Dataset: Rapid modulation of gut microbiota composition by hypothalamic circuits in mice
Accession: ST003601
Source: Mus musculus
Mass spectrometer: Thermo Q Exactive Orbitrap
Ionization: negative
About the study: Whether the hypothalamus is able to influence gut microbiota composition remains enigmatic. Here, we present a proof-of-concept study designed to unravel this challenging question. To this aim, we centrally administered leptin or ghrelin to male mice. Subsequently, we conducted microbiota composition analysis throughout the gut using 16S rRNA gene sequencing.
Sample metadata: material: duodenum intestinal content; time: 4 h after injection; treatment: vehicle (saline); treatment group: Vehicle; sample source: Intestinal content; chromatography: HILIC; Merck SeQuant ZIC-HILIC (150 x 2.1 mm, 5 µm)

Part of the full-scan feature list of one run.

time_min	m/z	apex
27.89	148.9812	3.6e4
27.89	248.8874	2.8e4
27.94	182.9818	3.4e5
27.94	320.8421	5.9e4
27.94	325.2387	4.8e4
27.94	181.9007	4.0e4
27.94	229.0874	3.7e4
27.94	189.8707	3.6e4
27.99	68.9958	7.6e5
27.99	182.9973	2.5e5
27.99	208.9352	2.4e5
27.99	332.8953	1.3e5
27.99	210.9322	9.2e4
27.99	232.9319	8.9e4
27.99	453.3052	7.2e4
27.99	207.8376	6.0e4
27.99	204.9326	4.8e4
27.99	265.9117	3.6e4
27.99	376.8772	3.4e4
27.99	255.2327	3.0e4
28.05	248.9219	7.4e5
28.05	262.8830	1.4e5
28.05	305.8761	8.5e4
28.05	417.8728	7.1e4
28.05	349.8580	5.7e4
28.05	91.0229	5.7e4
28.05	261.8129	5.0e4
28.05	193.8550	4.0e4
28.05	162.8333	2.9e4
28.05	129.0320	2.8e4
28.05	193.8163	2.5e4
28.10	231.9438	6.9e5
28.10	259.8159	3.1e5
28.10	90.9806	2.5e5
28.10	163.8407	1.6e5
28.10	216.8816	1.2e5
28.10	247.9174	1.2e5
28.10	264.8801	8.1e4
28.10	250.9203	3.0e4
28.15	91.0142	9.1e4
28.15	94.0122	5.0e4
28.15	192.0675	4.5e4
28.15	110.9866	4.1e4
28.15	173.0941	3.6e4
28.15	144.9787	3.5e4
28.15	253.8349	2.8e4
28.15	170.0550	2.5e4
28.21	246.9272	5.2e4
28.21	174.0419	4.1e4
28.21	173.0576	3.1e4
28.21	171.0673	3.0e4
28.31	182.8977	5.1e4
28.31	266.9320	3.2e4
28.37	68.9958	8.2e5
28.37	132.9931	6.4e5
28.37	90.9814	2.7e5
28.37	235.8646	7.0e4
28.37	197.0676	3.5e4
28.37	191.8633	3.4e4
28.37	293.1769	2.6e4
28.37	121.0421	2.1e4
28.42	258.8189	8.0e4
28.42	159.8463	7.1e4
28.47	182.9816	3.0e5
28.47	100.0049	4.2e4
28.47	450.2858	4.2e4
28.47	128.0116	3.1e4
28.47	145.0882	2.2e4
28.53	91.0277	2.5e5
28.53	91.0188	3.3e4
28.53	185.0939	2.9e4
28.53	73.0297	2.9e4
28.53	135.0520	2.8e4
28.53	143.0725	2.5e4
28.58	216.8814	9.1e4
28.58	187.9426	9.0e4
28.58	229.0130	5.8e4
28.58	124.0416	2.9e4
28.58	327.0948	2.9e4
28.58	307.8730	2.8e4
28.63	219.8460	8.5e4
28.63	129.9376	3.4e4
28.63	326.1879	3.1e4
28.63	177.9138	2.5e4
28.69	255.8222	8.6e5
28.69	257.8192	8.5e5
28.69	68.9958	8.4e5
28.69	206.9224	1.5e5
28.69	104.9551	1.4e5
28.69	253.8268	7.5e4
28.69	84.0097	6.9e4
28.69	164.8403	5.2e4
28.69	184.8953	4.3e4
28.69	202.9298	3.5e4
28.69	162.0571	3.1e4
28.69	154.8819	2.9e4
28.69	219.0148	2.7e4
28.74	71.0139	2.5e5
28.74	90.9804	1.9e5
28.74	256.8220	7.7e4
